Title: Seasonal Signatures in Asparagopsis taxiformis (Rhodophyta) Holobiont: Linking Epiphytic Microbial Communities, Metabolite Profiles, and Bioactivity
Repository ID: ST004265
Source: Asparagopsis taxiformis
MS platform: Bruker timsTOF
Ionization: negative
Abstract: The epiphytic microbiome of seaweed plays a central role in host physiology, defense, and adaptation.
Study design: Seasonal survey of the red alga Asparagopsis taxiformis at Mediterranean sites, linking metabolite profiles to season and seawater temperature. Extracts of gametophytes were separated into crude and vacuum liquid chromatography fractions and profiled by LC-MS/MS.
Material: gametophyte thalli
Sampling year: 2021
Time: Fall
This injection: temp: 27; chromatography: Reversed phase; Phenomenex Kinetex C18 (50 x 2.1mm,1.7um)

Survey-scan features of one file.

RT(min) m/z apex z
6.15 211.1703 4.7e3 -
6.15 299.1628 4.4e3 -
6.19 140.9781 3.4e3 -
6.21 334.8963 7.6e3 -
6.22 277.1445 1.3e4 1
6.22 206.1548 5.5e3 -
6.24 188.9394 1.6e4 -
6.26 221.1546 1.5e4 -
6.26 292.1918 7.7e3 -
6.26 117.9286 5.5e3 -
6.26 352.2130 3.3e3 -
6.29 116.9285 4.7e4 -
6.29 235.1215 2.6e4 1
6.34 223.0282 9.4e3 1
6.34 239.0595 4.0e3 -
6.39 315.2536 3.7e3 -
6.48 271.2281 4.1e3 -
6.53 575.2534 7.0e3 1
6.53 669.3165 5.2e3 -
6.59 497.2525 3.0e3 -
6.61 525.2832 3.9e3 -
6.63 527.2534 2.4e5 1
6.63 549.2353 2.6e4 1
6.63 445.1866 1.4e4 1
6.63 571.2171 1.3e4 1
6.63 611.2100 8.0e3 1
6.63 677.1811 4.2e3 -
6.63 609.2563 3.7e3 -
6.63 265.1085 3.3e3 -
6.63 631.2377 3.3e3 -
6.66 544.9668 1.0e4 -
6.66 415.2814 9.7e3 -
6.66 569.2727 3.9e3 -
6.66 480.9704 3.5e3 -
6.68 455.2416 1.1e4 1
6.71 367.2161 4.5e4 1
6.71 265.1482 1.8e4 1
6.71 297.1531 9.8e3 1
6.71 334.2058 3.7e3 -
6.71 350.2338 3.3e3 -
